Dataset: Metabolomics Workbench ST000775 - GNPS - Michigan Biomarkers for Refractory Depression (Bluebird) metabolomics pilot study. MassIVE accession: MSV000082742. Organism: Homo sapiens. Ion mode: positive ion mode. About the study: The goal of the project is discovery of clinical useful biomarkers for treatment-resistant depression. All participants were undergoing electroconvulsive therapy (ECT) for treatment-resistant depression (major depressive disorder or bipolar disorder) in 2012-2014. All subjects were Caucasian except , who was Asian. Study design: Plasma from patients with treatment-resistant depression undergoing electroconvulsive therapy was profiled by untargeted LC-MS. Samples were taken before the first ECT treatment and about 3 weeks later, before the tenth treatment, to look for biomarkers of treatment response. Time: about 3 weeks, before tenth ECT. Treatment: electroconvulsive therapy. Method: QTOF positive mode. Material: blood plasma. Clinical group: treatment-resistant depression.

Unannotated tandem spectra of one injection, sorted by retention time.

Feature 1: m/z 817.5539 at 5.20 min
mz Int.
163.113 0.10
219.174 0.17
576.265 0.20
632.323 0.15
632.349 0.10
688.397 0.75
697.521 0.07
744.462 0.23
800.518 0.07
817.550 1.00

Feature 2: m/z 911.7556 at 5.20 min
mz Int.
117.089 0.03
175.133 0.07
233.176 0.07
291.213 0.03
349.259 0.03
599.437 1.00
894.681 0.02
894.728 0.20
894.766 0.04
911.755 0.64

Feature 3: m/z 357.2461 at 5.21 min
mz Int.
136.930 0.10
162.945 0.24
217.024 0.07
222.022 0.12
236.246 0.06
340.331 0.11
340.349 0.13
340.367 0.17
348.252 0.18
357.251 1.00

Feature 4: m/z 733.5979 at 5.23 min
mz Int.
86.097 0.03
124.999 0.03
184.073 0.71
675.539 1.00
715.552 0.03

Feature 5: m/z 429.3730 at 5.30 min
mz Int.
59.062 0.06
165.090 1.00
193.017 0.04
195.037 0.20
205.119 0.09
268.255 0.21
370.248 0.16
371.054 0.24
383.316 0.06
383.345 0.07

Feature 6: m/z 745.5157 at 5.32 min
mz Int.
184.074 0.12
540.474 0.22
642.430 0.47
664.461 0.19
674.443 0.10
686.449 0.08
687.548 0.21
713.488 1.00
723.538 0.05
728.519 0.04

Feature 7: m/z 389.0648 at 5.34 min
mz Int.
116.968 0.30
134.978 0.04
152.989 0.02
195.036 1.00
371.055 0.19
389.065 0.05

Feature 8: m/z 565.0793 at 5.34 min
mz Int.
116.968 0.02
195.036 0.24
268.952 0.03
294.999 0.02
310.997 0.04
329.007 0.11
353.045 0.04
371.054 1.00
565.087 0.09

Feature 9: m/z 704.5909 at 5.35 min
mz Int.
125.000 0.04
184.073 1.00
185.076 0.42
186.077 0.33
187.081 0.05
686.560 0.04

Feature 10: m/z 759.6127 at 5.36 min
mz Int.
184.073 0.27
701.559 1.00

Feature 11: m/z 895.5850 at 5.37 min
mz Int.
184.072 0.20
701.559 1.00
895.588 0.18

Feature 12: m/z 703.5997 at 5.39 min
mz Int.
125.000 0.03
184.073 1.00
185.076 0.31
186.078 0.13
685.554 0.04
701.313 0.02

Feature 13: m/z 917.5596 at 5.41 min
mz Int.
540.471 0.05
664.469 0.17
723.542 1.00
857.489 0.02
917.571 0.24

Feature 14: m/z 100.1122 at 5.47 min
mz Int.
53.041 0.03
55.057 1.00
59.062 0.03
83.087 0.75
100.114 0.66

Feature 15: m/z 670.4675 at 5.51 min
mz Int.
105.069 0.05
119.086 0.23
413.318 0.12
413.338 0.10
519.386 0.05
533.356 0.14
533.392 0.08
533.416 0.03
653.437 1.00
670.463 0.40

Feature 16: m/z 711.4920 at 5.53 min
mz Int.
146.980 0.02
528.472 0.65
652.465 1.00
709.262 0.03

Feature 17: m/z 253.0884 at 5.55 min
mz Int.
59.063 0.35
88.938 0.03
114.954 0.03
116.969 0.68
134.979 0.06
152.989 0.02
195.036 1.00
253.089 0.11

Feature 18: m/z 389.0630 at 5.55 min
mz Int.
116.968 0.28
134.978 0.04
195.036 1.00
371.055 0.22
389.066 0.08

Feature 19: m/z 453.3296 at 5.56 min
mz Int.
171.098 0.04
187.037 0.29
195.036 0.03
217.017 0.07
259.066 0.20
435.366 0.03
435.389 0.09
436.368 0.05
453.332 1.00

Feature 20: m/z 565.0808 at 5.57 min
mz Int.
116.967 0.03
195.036 0.25
268.950 0.02
310.998 0.06
329.006 0.11
353.040 0.05
371.054 1.00
565.080 0.07

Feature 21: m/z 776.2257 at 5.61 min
mz Int.
281.051 0.16
341.018 0.16
355.071 0.47
371.102 0.39
429.088 0.21
445.118 0.25
503.106 0.17
593.453 0.17
717.439 0.17
776.234 1.00

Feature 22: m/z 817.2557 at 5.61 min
mz Int.
59.063 0.10
179.105 0.01
184.073 0.01
195.033 0.01
219.174 0.05
220.178 0.01
730.543 0.03
752.519 0.02
759.577 0.03
817.259 1.00

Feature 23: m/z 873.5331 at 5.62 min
mz Int.
195.036 0.08
253.090 0.22
327.290 0.10
613.520 1.00
679.369 0.24
694.445 0.04
813.496 0.09
813.530 0.04
829.537 0.03
873.538 0.53

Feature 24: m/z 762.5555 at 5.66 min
mz Int.
184.074 0.15
310.309 0.02
311.314 0.02
335.261 0.01
337.274 0.02
621.487 0.27
621.548 0.01
704.521 0.03
745.563 0.01
762.559 1.00

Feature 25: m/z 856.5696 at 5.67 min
mz Int.
184.074 0.13
578.525 0.12
579.522 0.30
622.404 0.03
633.433 0.04
752.511 0.03
798.548 0.04
839.526 0.04
839.563 0.04
856.574 1.00

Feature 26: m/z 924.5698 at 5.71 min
mz Int.
184.073 0.10
730.533 1.00
924.566 0.28

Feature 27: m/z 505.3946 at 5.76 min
mz Int.
59.062 1.00
167.070 0.22
427.355 0.26
427.364 0.46
428.376 0.29
445.374 0.24
445.395 0.27
476.420 0.25
487.379 0.37
505.388 0.98

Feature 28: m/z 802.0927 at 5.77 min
mz Int.
203.143 0.04
219.175 1.00
220.178 0.20
784.521 0.09
785.528 0.10

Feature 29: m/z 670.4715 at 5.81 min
mz Int.
105.070 0.15
129.057 0.03
413.313 0.05
413.336 0.06
533.382 0.06
547.357 0.04
653.437 1.00
670.471 0.50

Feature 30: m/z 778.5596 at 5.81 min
mz Int.
146.981 0.10
184.073 0.04
573.484 0.19
595.469 0.83
719.461 1.00
776.044 0.04

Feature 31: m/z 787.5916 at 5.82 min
mz Int.
184.073 0.13
185.076 0.01
478.325 0.01
544.500 0.01
598.495 0.01
668.476 0.03
726.566 0.02
727.561 0.17
729.594 0.02
787.591 1.00

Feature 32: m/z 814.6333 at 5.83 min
mz Int.
184.074 0.15
631.470 0.02
755.456 0.02
756.552 1.00

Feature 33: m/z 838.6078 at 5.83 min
mz Int.
184.074 0.13
780.551 1.00
838.606 0.14

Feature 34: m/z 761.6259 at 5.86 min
mz Int.
184.074 0.31
703.572 1.00
761.623 0.14

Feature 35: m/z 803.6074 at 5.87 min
mz Int.
146.982 0.05
219.173 0.05
598.489 0.08
619.470 0.14
620.471 0.90
704.576 0.05
743.459 0.10
744.467 1.00
745.559 0.07
800.967 0.04

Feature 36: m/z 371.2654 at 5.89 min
mz Int.
116.968 0.08
162.945 0.37
195.037 0.22
222.025 0.06
239.138 0.06
264.266 0.28
292.189 0.05
329.004 0.05
362.256 0.43
371.264 1.00

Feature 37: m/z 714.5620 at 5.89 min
mz Int.
184.073 0.41
542.493 0.31
573.479 0.10
666.486 0.41
667.475 0.03
703.572 1.00
703.662 0.03
704.552 0.03
704.595 0.03
714.559 0.19

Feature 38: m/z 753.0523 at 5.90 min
mz Int.
184.074 0.60
542.495 0.39
619.467 0.30
666.482 0.59
703.570 1.00
704.582 0.14
725.551 0.98
725.587 0.19
726.543 0.13
743.444 0.13

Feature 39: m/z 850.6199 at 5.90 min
mz Int.
184.072 0.13
703.579 0.02
790.016 0.04
792.554 1.00

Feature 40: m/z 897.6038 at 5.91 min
mz Int.
184.073 0.20
703.573 1.00
897.601 0.19

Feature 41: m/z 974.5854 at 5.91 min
mz Int.
184.073 0.10
780.551 1.00
974.581 0.23

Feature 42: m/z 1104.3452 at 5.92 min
mz Int.
184.073 0.14
666.484 0.17
703.574 1.00
704.577 0.07
725.553 0.98
726.549 0.11
726.583 0.04
780.539 0.06
802.533 0.19
1104.332 0.40

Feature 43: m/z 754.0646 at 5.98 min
mz Int.
184.074 0.66
542.489 0.14
666.487 0.30
703.577 0.72
706.530 0.16
707.548 0.16
708.534 0.11
725.557 1.00
745.480 0.14
754.059 0.15

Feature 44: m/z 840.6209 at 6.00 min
mz Int.
184.074 0.13
782.567 1.00
840.621 0.14

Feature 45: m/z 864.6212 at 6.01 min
mz Int.
184.073 0.11
806.569 1.00
864.622 0.18

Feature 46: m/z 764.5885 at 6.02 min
mz Int.
184.074 0.23
337.273 0.02
623.500 0.27
706.540 1.00
764.582 0.16

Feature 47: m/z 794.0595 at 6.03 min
mz Int.
184.074 1.00
621.477 0.07
745.455 0.04
745.486 0.08
746.466 0.06
746.501 0.07
782.570 0.53
782.629 0.05
783.578 0.40
784.582 0.07

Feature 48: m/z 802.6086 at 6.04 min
mz Int.
184.074 0.15
219.174 0.06
220.176 0.02
619.470 0.12
743.460 0.13
744.554 1.00

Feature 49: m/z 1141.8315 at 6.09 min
mz Int.
568.501 0.03
692.502 0.06
725.560 0.05
726.553 0.03
751.570 0.31
752.571 0.12
754.526 0.02
802.546 0.02
804.558 0.02
1141.830 1.00

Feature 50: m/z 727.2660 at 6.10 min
mz Int.
146.980 0.03
522.527 0.05
543.500 0.02
544.508 0.54
668.498 1.00

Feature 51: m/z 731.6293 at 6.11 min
mz Int.
184.074 1.00
185.076 0.31
186.077 0.14
713.588 0.05
729.240 0.02

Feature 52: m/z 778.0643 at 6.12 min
mz Int.
146.985 0.08
184.073 0.37
544.504 0.13
595.469 0.18
668.489 0.11
719.464 0.11
727.572 0.59
732.549 1.00
733.550 0.08
751.569 0.17

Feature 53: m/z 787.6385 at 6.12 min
mz Int.
184.073 0.34
185.076 0.02
478.329 0.02
544.504 0.03
550.323 0.04
646.484 0.02
668.500 0.05
727.571 0.43
728.479 0.03
729.585 1.00

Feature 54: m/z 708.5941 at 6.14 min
mz Int.
125.001 0.02
184.074 0.33
185.077 0.15
186.077 0.09
187.080 0.02
690.587 0.02
706.314 0.01
708.594 1.00

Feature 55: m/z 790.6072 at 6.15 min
mz Int.
184.073 0.16
369.349 0.08
404.390 0.03
732.552 1.00
790.599 0.23

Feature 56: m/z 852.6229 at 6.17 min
mz Int.
184.073 0.13
357.072 0.03
765.547 0.02
792.054 0.02
794.568 1.00
807.575 0.03
808.571 0.03
852.610 0.25

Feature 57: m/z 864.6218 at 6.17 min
mz Int.
184.074 0.12
806.565 1.00
864.619 0.12

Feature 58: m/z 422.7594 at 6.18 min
mz Int.
86.098 0.02
125.000 0.02
163.015 0.04
295.198 0.04
367.194 1.00
419.258 0.05
422.763 0.17

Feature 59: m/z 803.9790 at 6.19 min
mz Int.
184.073 1.00
185.078 0.14
621.485 0.06
745.473 0.13
782.565 0.78
783.530 0.09
783.574 0.88
783.622 0.08
784.567 0.22
784.591 0.10

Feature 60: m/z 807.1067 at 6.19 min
mz Int.
86.098 0.04
125.001 0.07
184.074 1.00
185.077 0.11
803.980 0.04
804.980 0.03

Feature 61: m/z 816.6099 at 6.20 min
mz Int.
184.074 0.52
185.077 0.05
631.561 0.02
633.476 0.03
757.483 0.04
758.565 1.00
806.565 0.46
807.572 0.91
808.574 0.82
809.575 0.40

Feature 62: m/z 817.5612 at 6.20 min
mz Int.
184.073 0.33
623.501 0.02
645.481 0.18
758.568 0.05
759.567 0.53
769.480 0.17
806.568 1.00
807.572 0.12
808.570 0.07
809.561 0.08

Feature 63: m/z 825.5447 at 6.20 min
mz Int.
184.074 0.04
478.331 0.12
550.325 0.11
623.507 0.05
697.420 0.05
766.566 0.04
767.576 0.08
806.566 0.07
822.875 0.03
825.543 1.00

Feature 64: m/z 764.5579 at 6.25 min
mz Int.
184.074 0.19
579.534 0.71
623.502 0.38
764.548 1.00

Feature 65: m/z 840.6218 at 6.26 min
mz Int.
184.074 0.14
782.568 1.00
840.614 0.17

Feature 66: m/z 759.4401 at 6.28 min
mz Int.
86.097 0.05
125.000 0.11
184.072 1.00
184.850 0.05
184.962 0.06
185.075 0.34
496.338 0.04
497.341 0.05
576.504 0.03
757.139 0.19

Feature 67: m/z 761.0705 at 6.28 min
mz Int.
86.097 0.03
125.000 0.05
184.073 1.00
185.076 0.38
186.077 0.18
758.137 0.04

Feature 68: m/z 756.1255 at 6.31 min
mz Int.
124.998 0.04
182.060 0.02
184.072 1.00
185.076 0.08
575.522 0.03
733.565 0.08

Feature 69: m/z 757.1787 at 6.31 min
mz Int.
86.096 0.03
184.072 1.00
185.075 0.11
185.809 0.03
575.504 0.05
576.510 0.06
576.520 0.02

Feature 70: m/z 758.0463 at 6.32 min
mz Int.
86.098 0.05
125.000 0.11
184.073 1.00
184.850 0.06
184.963 0.08
185.068 0.06
185.168 0.05
496.339 0.09
575.500 0.04
756.140 0.19

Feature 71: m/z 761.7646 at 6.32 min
mz Int.
125.000 0.04
184.073 1.00
185.076 0.54
186.077 0.42
187.081 0.07
759.136 0.09

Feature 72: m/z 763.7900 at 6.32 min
mz Int.
184.073 0.32
185.077 0.19
186.077 0.23
187.081 0.08
188.081 0.02
579.536 0.39
623.501 1.00
761.557 0.02

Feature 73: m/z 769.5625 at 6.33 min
mz Int.
184.073 0.05
579.533 0.12
580.537 1.00
597.485 0.03
721.476 0.04
752.551 0.07
758.570 0.20
759.571 0.03

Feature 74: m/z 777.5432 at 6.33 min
mz Int.
478.329 0.14
502.330 0.19
575.501 0.07
580.551 0.03
637.422 0.03
649.420 0.07
664.270 0.03
737.435 0.03
758.554 0.03
777.541 1.00

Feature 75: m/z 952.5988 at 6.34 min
mz Int.
184.073 0.10
758.568 1.00
952.598 0.20

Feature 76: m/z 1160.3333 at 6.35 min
mz Int.
184.073 0.11
721.480 0.10
745.466 0.07
758.568 0.87
759.560 0.11
780.551 1.00
781.560 0.31
782.571 0.36
804.549 0.48
1160.343 0.58

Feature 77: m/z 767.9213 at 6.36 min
mz Int.
184.074 0.29
185.076 0.04
579.534 0.77
751.546 0.05
758.568 0.89
759.571 1.00
760.574 0.32

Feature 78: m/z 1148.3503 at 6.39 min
mz Int.
184.074 0.09
597.486 0.05
721.473 0.09
746.558 0.05
758.570 0.92
759.576 0.13
760.582 0.04
780.550 1.00
781.559 0.06
1148.335 0.23

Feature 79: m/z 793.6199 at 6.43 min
mz Int.
184.073 0.41
185.075 0.05
780.554 0.03
784.582 1.00
785.588 0.88
786.590 0.05

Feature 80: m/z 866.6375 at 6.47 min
mz Int.
184.073 0.11
808.583 1.00
866.635 0.19

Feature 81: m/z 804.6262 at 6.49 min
mz Int.
184.073 0.22
478.333 0.02
502.334 0.02
601.510 0.03
605.536 0.02
621.481 0.14
745.479 0.12
746.566 1.00
784.584 0.21
785.588 0.06

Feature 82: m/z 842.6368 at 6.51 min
mz Int.
184.074 0.12
784.582 1.00
842.635 0.14

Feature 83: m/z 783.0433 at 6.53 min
mz Int.
124.999 0.03
184.073 1.00
185.077 0.04
758.572 0.04
758.603 0.02
759.572 0.05
780.541 0.05

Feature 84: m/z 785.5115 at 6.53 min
mz Int.
86.098 0.04
125.000 0.08
184.073 1.00
184.963 0.07
185.076 0.37
496.338 0.02
497.340 0.03
602.519 0.02
783.069 0.19

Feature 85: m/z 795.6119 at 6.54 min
mz Int.
184.073 0.38
185.078 0.05
579.533 0.75
612.506 0.06
623.500 0.11
736.497 0.06
747.494 0.14
778.559 0.14
784.580 1.00
785.588 0.13

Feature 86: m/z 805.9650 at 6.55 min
mz Int.
184.073 0.59
185.077 0.04
601.519 0.04
623.500 0.18
747.491 0.21
747.568 0.07
784.581 1.00
785.586 0.89
786.589 0.23

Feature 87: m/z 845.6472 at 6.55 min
mz Int.
184.073 0.12
185.076 0.03
186.079 0.02
758.572 0.04
786.588 0.18
787.594 1.00

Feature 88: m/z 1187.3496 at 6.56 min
mz Int.
184.074 0.11
758.563 0.14
772.585 0.29
784.582 1.00
785.585 0.18
806.570 0.73
807.568 0.12
808.578 0.25
809.580 0.10
1187.351 0.64

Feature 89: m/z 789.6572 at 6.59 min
mz Int.
184.073 0.26
606.493 0.04
729.479 0.02
730.483 0.21
731.604 1.00
772.581 0.03
784.584 0.02

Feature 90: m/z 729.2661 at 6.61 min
mz Int.
184.072 1.00
727.271 0.12

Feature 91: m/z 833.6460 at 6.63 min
mz Int.
184.073 0.58
185.075 0.05
628.547 0.04
649.519 0.08
650.522 0.45
734.571 1.00
773.509 0.08
774.515 0.60
774.591 0.11
775.597 0.80

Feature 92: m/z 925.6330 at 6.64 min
mz Int.
184.074 0.17
731.604 1.00
925.632 0.20

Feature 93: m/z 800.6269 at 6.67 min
mz Int.
184.073 0.17
742.573 1.00
800.619 0.25

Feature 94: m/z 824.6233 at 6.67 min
mz Int.
184.073 0.23
185.076 0.02
766.574 1.00

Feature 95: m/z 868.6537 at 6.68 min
mz Int.
184.074 0.10
810.599 1.00
868.653 0.21

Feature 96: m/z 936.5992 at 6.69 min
mz Int.
184.073 0.10
742.573 1.00
936.602 0.27

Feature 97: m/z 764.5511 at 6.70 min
mz Int.
184.073 0.36
185.077 0.14
186.079 0.13
187.082 0.03
579.532 1.00
623.487 0.02
705.481 0.14
760.583 0.11
762.156 0.02

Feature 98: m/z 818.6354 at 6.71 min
mz Int.
184.074 0.20
760.581 1.00

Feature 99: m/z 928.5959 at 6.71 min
mz Int.
184.073 0.12
734.565 1.00
760.585 0.08
928.601 0.32

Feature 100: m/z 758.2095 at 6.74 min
mz Int.
125.000 0.03
184.074 1.00
185.077 0.08
740.617 0.02
756.155 0.02

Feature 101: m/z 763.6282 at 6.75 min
mz Int.
125.000 0.03
184.074 1.00
185.077 0.48
186.078 0.35
187.081 0.05
761.150 0.07

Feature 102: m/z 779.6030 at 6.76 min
mz Int.
184.074 0.13
478.330 0.80
504.342 1.00
577.517 0.40
596.539 0.51
638.531 0.12
651.440 0.31
720.529 0.91
739.458 0.16
760.584 0.46

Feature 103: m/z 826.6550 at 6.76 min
mz Int.
184.074 0.15
766.581 0.02
768.588 1.00

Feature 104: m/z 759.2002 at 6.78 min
mz Int.
125.000 0.03
184.073 1.00
185.076 0.16
757.162 0.02

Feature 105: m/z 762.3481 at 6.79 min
mz Int.
86.097 0.02
125.000 0.04
184.074 1.00
185.076 0.41
186.078 0.17
760.145 0.09

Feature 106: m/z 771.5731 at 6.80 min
mz Int.
125.000 0.02
184.073 1.00
185.077 0.16
577.522 0.02
599.501 0.06
723.495 0.08
760.586 0.56
761.587 0.07
769.132 0.03

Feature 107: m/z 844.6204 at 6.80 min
mz Int.
184.073 0.27
786.601 0.94
834.602 0.02
835.601 0.05
836.609 0.05
837.609 0.02
844.623 1.00

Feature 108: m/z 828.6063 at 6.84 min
mz Int.
184.074 0.19
769.498 0.01
770.603 0.46
828.610 1.00

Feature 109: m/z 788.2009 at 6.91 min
mz Int.
86.098 0.03
125.000 0.07
184.074 1.00
185.076 0.35
186.078 0.09
785.072 0.04
786.074 0.05

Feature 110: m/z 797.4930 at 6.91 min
mz Int.
184.074 0.37
185.077 0.04
603.531 0.03
608.567 0.18
625.515 0.10
749.512 0.16
786.600 1.00
787.603 0.13
788.605 0.14
789.615 0.10

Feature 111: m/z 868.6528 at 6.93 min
mz Int.
184.074 0.11
810.600 1.00
868.649 0.19

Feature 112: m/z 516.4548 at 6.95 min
mz Int.
88.077 0.05
137.098 0.02
165.092 1.00
205.125 0.03
429.372 0.13

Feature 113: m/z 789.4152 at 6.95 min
mz Int.
125.000 0.03
184.074 1.00
185.077 0.40
186.078 0.28
187.080 0.03
774.602 0.02
786.602 0.03
787.079 0.06

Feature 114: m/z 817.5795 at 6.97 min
mz Int.
184.074 0.07
502.334 0.04
506.362 0.07
526.334 0.04
675.440 0.03
758.512 0.06
758.580 0.02
759.574 0.29
786.600 0.03
817.582 1.00

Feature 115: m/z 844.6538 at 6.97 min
mz Int.
184.074 0.12
786.597 1.00
844.648 0.14

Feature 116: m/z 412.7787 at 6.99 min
mz Int.
86.099 0.03
124.998 0.03
232.981 0.07
293.003 0.08
319.195 1.00
323.224 0.07
337.206 0.07
341.241 0.02
412.778 0.19

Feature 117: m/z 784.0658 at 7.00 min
mz Int.
125.000 0.03
184.073 1.00
185.076 0.04
603.550 0.02
758.582 0.04
759.559 0.04
760.583 0.05
780.557 0.04
781.565 0.03
784.066 0.03

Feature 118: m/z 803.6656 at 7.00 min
mz Int.
184.073 0.29
388.295 0.01
743.589 0.01
744.582 0.02
745.589 0.15
785.668 0.01
786.602 0.06
787.608 0.01
797.609 0.01
803.661 1.00
